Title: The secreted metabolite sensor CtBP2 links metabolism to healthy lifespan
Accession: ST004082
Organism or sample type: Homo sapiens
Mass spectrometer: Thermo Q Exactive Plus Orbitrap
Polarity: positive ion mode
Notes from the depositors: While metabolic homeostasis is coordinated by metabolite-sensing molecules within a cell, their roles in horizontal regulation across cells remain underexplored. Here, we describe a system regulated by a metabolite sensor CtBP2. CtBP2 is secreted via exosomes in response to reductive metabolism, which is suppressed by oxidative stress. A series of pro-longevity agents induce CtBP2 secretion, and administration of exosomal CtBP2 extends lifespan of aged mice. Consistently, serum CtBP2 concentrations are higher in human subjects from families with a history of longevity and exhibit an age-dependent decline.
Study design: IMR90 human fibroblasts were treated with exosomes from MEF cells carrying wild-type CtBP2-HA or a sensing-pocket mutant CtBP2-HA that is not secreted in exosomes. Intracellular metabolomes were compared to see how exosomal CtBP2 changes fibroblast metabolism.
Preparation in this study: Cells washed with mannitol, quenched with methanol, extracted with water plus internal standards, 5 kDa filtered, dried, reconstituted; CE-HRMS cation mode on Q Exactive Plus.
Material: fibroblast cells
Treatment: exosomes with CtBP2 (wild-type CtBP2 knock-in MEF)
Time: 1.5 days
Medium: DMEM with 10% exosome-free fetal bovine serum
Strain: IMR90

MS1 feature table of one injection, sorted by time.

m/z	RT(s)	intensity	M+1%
123.055	349	1.2e5	-
175.119	349	8.5e4	-
288.202	349	5.9e4	12
145.107	349	2.7e4	-
764.138	349	2.1e4	27
204.134	350	3.8e4	-
131.573	350	3.5e4	-
285.119	350	4.8e4	12
124.058	350	3.9e4	-
290.145	350	3.2e4	11
143.063	350	2.4e4	-
189.134	350	2.1e4	-
125.071	351	8.3e4	-
129.102	351	6.5e4	6
127.086	351	4.5e4	-
284.135	351	2.5e4	-
152.105	351	1.5e4	-
304.161	353	6.0e4	12
152.584	353	5.9e4	12
161.597	353	2.8e4	-
143.579	353	2.5e4	-
350.537	354	1.8e4	51
104.107	355	8.3e4	6
137.029	355	6.2e4	12
119.019	355	2.7e4	11
151.045	355	2.5e4	12
156.042	355	2.2e4	-
165.024	355	1.2e4	-
271.103	355	7.6e4	11
285.119	355	4.1e4	-
312.639	356	2.8e4	25
179.128	356	9.7e4	18
205.154	356	6.6e4	8
357.249	356	4.8e4	18
290.145	356	4.7e4	11
145.576	356	1.7e4	-
102.128	356	1.2e4	-
115.086	357	5.5e4	-
310.176	357	3.0e4	16
155.592	357	2.8e4	19
134.117	357	6.2e4	-
736.107	358	1.9e4	-
297.228	358	1.7e4	-
163.595	358	1.4e4	-
106.086	358	6.7e4	-
172.120	358	1.3e4	-
185.128	359	1.0e5	18
369.249	359	3.5e4	24
118.086	359	1.3e5	-
137.065	359	2.0e4	-
757.081	359	1.5e4	15
727.107	360	6.8e4	19
132.102	360	4.2e4	6
88.076	360	2.8e4	-
223.165	360	2.3e4	-
100.112	360	2.2e4	-
319.139	360	5.8e4	15
160.073	360	2.1e4	-
104.071	361	8.5e4	-
159.113	361	1.2e4	-
137.071	361	6.4e4	-
168.979	361	5.9e4	-
104.107	361	5.7e4	-
164.984	361	4.1e4	-
136.953	361	2.1e4	-
258.002	361	1.7e4	-
123.014	361	1.5e4	-
191.972	361	1.4e4	-
338.182	361	1.4e4	-
166.986	361	1.2e4	-
169.595	362	2.1e4	17
87.044	362	1.2e5	-
86.060	362	1.2e5	-
120.102	362	1.1e5	-
725.091	362	1.1e5	18
90.091	363	2.2e4	-
122.096	363	1.7e4	-
113.059	364	1.2e4	-
667.086	364	2.5e4	16
159.113	364	1.3e4	-
104.107	365	3.6e4	-
156.042	365	1.3e4	-
407.665	365	1.2e4	37
203.150	366	2.8e4	-
267.441	366	1.4e4	32
400.658	367	3.8e4	33
401.488	367	2.3e4	36
401.739	367	2.0e4	-
206.152	367	6.8e4	23
69.113	368	4.6e4	-
172.071	368	1.6e4	-
222.170	368	1.3e4	-
113.060	368	1.3e4	-
201.608	369	3.1e4	16
256.850	369	2.6e4	42
375.223	369	2.4e4	-
141.091	369	1.4e4	-
167.110	370	1.4e4	-
120.065	370	1.3e4	-
118.122	370	7.0e4	-
174.118	370	1.5e4	-
570.804	371	1.7e4	-
456.845	371	1.6e4	-
180.123	371	1.5e4	19
456.644	371	1.5e4	-
570.553	371	1.5e4	72
119.126	372	3.7e4	-
644.010	372	1.7e4	-
179.128	372	1.6e4	21
129.102	372	2.8e4	-
160.084	372	2.5e4	-
319.160	372	1.5e4	-
199.623	373	1.5e4	16
132.958	374	2.4e4	-
194.117	374	1.9e4	-
122.974	374	1.2e4	-
100.112	374	6.3e4	-
382.181	374	4.1e4	22
83.085	374	2.0e4	7
347.228	374	1.4e4	-
116.107	375	3.2e4	-
174.118	375	2.0e4	16
261.155	376	1.9e4	-
184.618	376	1.4e4	-
118.086	376	1.2e5	-
118.122	376	1.2e5	-
180.136	376	1.6e4	21
117.110	376	1.5e4	-
191.594	377	1.1e5	16
132.065	377	2.4e4	-
141.091	377	1.3e4	-
132.077	377	8.2e4	-
218.138	377	1.2e4	-
127.050	378	2.8e4	-
174.087	378	1.6e4	-
101.060	378	4.2e4	-
100.076	378	2.5e4	-
739.107	379	4.5e4	17
272.459	379	1.3e4	46
408.185	379	1.2e4	41
146.117	380	6.6e4	-
194.139	380	2.0e4	20
180.100	380	1.4e4	16
111.011	380	1.4e4	-
157.086	380	1.3e4	-
113.060	380	1.2e4	-
187.144	381	2.4e4	26
229.129	381	2.8e4	-
141.066	382	1.7e4	-
148.097	382	6.5e4	6
401.286	382	2.9e4	-
201.147	382	1.3e4	25
145.108	382	1.3e4	-
116.070	383	1.4e4	-
221.169	383	7.6e4	27
396.197	383	2.7e4	17
188.115	383	1.8e4	22
141.091	383	1.4e4	14
134.081	383	1.3e4	-
234.144	383	1.2e4	-
247.140	384	1.7e4	-
132.077	384	1.2e4	-
137.029	385	4.0e4	14
104.107	385	3.8e4	-
119.019	385	2.5e4	-
194.103	385	1.3e4	-
156.042	385	1.3e4	-
361.207	385	1.7e4	18
181.107	386	3.8e4	17
177.069	386	2.0e4	-
195.123	386	1.7e4	23
124.076	386	1.5e4	-
113.060	386	1.2e4	-
196.094	387	2.7e4	-
164.128	387	8.0e4	-
485.358	387	4.2e4	32
211.610	387	2.1e4	-
633.838	387	1.6e4	-
507.272	387	1.3e4	-
633.588	387	1.2e4	70
185.589	387	1.2e4	-
150.112	388	7.1e4	6
203.102	388	3.2e4	21
206.600	388	3.1e4	-
141.091	388	1.4e4	-
146.092	389	5.1e4	-
104.071	389	4.1e4	-
181.987	389	3.4e4	-
123.084	389	1.4e5	16
743.102	389	5.4e4	17
144.102	389	4.1e4	-
144.063	389	3.4e4	-
294.860	389	3.4e4	47
265.137	389	3.3e4	-
195.110	389	2.5e4	-
216.632	389	2.0e4	-
160.037	389	1.5e4	-
239.160	389	1.3e4	-
139.050	390	7.9e4	6
188.115	390	4.9e4	15
375.223	390	1.5e4	-
141.066	390	3.1e4	-
134.081	390	1.7e4	-
212.618	391	9.7e4	16
228.626	391	1.5e4	-
212.121	391	1.3e4	-
171.016	391	9.5e4	-
208.092	391	3.9e4	-
155.042	391	3.2e4	-
243.157	391	3.1e4	-
465.229	391	1.5e4	-
278.098	391	1.2e4	-
161.136	392	6.4e4	-
114.091	392	1.5e4	-
273.119	392	1.4e4	-
77.036	392	9.3e4	-
276.144	392	2.9e4	13
264.144	392	2.5e4	10
264.050	392	1.8e4	-
479.245	392	1.6e4	-
236.149	392	1.5e4	-
262.128	392	1.4e4	13
478.264	392	1.4e4	-
325.093	392	1.3e4	-
280.022	393	5.8e4	-
77.557	393	2.7e4	-
250.128	393	2.6e4	-
98.021	393	2.2e4	-
167.092	393	2.2e4	-
234.133	393	1.7e4	-
290.159	393	1.5e4	32
113.995	394	4.2e4	-
280.175	394	2.9e4	-
248.072	394	2.9e4	-
74.565	394	2.7e4	-
175.964	394	1.8e4	-
250.996	394	1.3e4	-
236.112	394	1.2e4	-
232.117	394	1.2e4	-
156.076	394	9.6e4	6
175.119	394	4.0e4	-
224.128	394	2.6e4	16
210.133	394	1.5e4	-
246.133	394	1.2e4	-
118.086	395	1.4e5	-
69.113	395	4.6e4	-
162.112	395	2.7e4	-
262.139	396	2.5e4	-
484.276	396	1.5e4	24
242.641	396	3.2e4	26
223.142	397	3.1e4	26
305.124	398	3.3e4	14
201.112	398	1.5e4	-
227.113	398	1.4e4	19
176.128	398	1.3e4	-
221.685	398	1.2e4	38
323.217	399	2.3e4	21
219.626	399	1.7e4	-
647.200	400	3.6e4	-
503.489	400	2.1e4	-
279.191	400	2.0e4	10
566.049	400	1.5e5	-
565.924	400	1.4e5	-
754.061	400	1.4e5	100
565.799	400	1.2e5	47
754.563	400	1.0e5	-
647.056	400	7.4e4	-
565.673	400	6.0e4	11
753.894	400	5.0e4	62
566.425	400	3.0e4	-
756.560	400	2.8e4	48
502.932	400	1.7e4	-
265.196	400	1.3e4	30
566.550	400	1.2e4	-
646.483	401	1.4e5	4
646.913	401	1.1e5	-
566.174	401	8.4e4	-
131.573	401	8.3e4	-
756.894	401	7.2e4	-
646.340	401	6.3e4	19
262.139	401	5.5e4	8
756.727	401	5.1e4	114
649.198	401	4.9e4	-
648.768	401	4.9e4	-
567.798	401	4.5e4	50
503.267	401	4.3e4	-
757.228	401	4.2e4	-
503.044	401	3.8e4	78
648.625	401	2.0e4	-
108.571	401	1.6e4	-
504.821	401	1.6e4	92
568.049	401	5.1e4	-
567.923	401	5.0e4	-
649.054	401	4.8e4	-
568.174	401	3.9e4	-
503.155	401	3.8e4	-
649.341	401	2.5e4	-
504.932	401	1.4e4	91
505.044	401	1.3e4	-
568.425	401	1.2e4	-
567.672	402	1.9e4	27
106.050	402	1.2e4	-
648.911	402	5.8e4	-
490.213	402	1.8e4	38
241.128	402	1.7e4	-
327.144	402	1.7e4	68
236.642	403	2.1e4	19
454.202	403	2.1e4	-
476.526	403	1.2e4	-
660.988	403	1.2e4	-
248.113	403	1.6e4	19
534.536	404	1.4e4	51
101.060	404	1.3e4	-
660.629	404	9.8e4	8
661.059	404	6.9e4	-
770.398	404	6.9e4	62
661.202	404	6.0e4	-
578.176	404	5.8e4	63
578.051	404	2.6e4	28
172.096	404	1.7e4	-
232.621	404	1.5e4	33
141.091	404	1.4e4	-
464.234	404	1.3e4	-
230.660	404	1.2e4	-
660.772	405	1.2e5	-
660.916	405	1.0e5	-
578.301	405	8.1e4	-
578.427	405	6.9e4	-
773.231	405	6.3e4	100
578.552	405	5.2e4	-
660.486	405	3.7e4	39
661.345	405	2.7e4	-
663.344	405	2.6e4	-
140.143	405	1.6e4	-
514.046	405	1.6e4	48
514.157	405	1.2e4	-
580.426	405	2.7e4	-
662.914	405	2.6e4	-
287.160	405	2.4e4	-
580.301	405	2.2e4	43
663.487	405	2.1e4	-
152.070	405	1.8e4	-
578.803	405	1.5e4	-
514.269	405	1.3e4	-
145.576	406	1.1e5	-
773.398	406	7.7e4	-
154.086	406	6.3e4	9
133.061	406	5.7e4	-
773.732	406	3.8e4	-
663.200	406	3.8e4	-
663.057	406	3.7e4	-
580.176	406	2.4e4	52
773.064	406	2.1e4	77
205.143	406	1.8e4	-
248.647	406	1.7e4	23
290.145	406	7.3e4	11
122.574	406	2.1e4	-
580.552	406	1.9e4	-
146.078	406	1.8e4	-
662.771	406	1.7e4	-
271.103	407	5.9e4	12
238.147	407	2.2e4	-
136.055	407	2.0e4	-
794.411	408	5.5e4	-
680.924	408	3.8e4	16
160.133	408	3.0e4	-
596.185	408	2.8e4	-
247.140	408	2.0e4	-
273.119	408	1.5e4	-
681.781	408	1.2e4	-
91.039	408	4.2e4	-
794.244	408	3.8e4	137
85.028	408	2.6e4	-
596.310	408	2.1e4	-
649.313	408	1.8e4	28
596.061	408	1.7e4	77
183.597	408	1.2e4	-
128.070	408	1.2e4	-
659.984	409	1.0e5	-
220.597	409	1.0e5	16
681.211	409	4.5e4	-
440.187	409	4.4e4	22
794.744	409	3.8e4	-
137.029	409	3.6e4	-
595.936	409	2.2e4	63
164.085	409	2.0e4	-
246.624	409	1.8e4	-
326.157	409	1.6e4	-
156.042	409	1.3e4	-
598.060	409	1.3e4	-
97.028	409	1.2e4	-
566.049	409	1.2e4	-
677.493	409	7.8e4	-
677.636	409	6.7e4	-
790.575	409	5.9e4	-
677.350	409	5.8e4	-
791.908	409	4.8e4	105
593.059	409	4.6e4	16
592.933	409	4.5e4	-
146.154	409	4.1e4	-
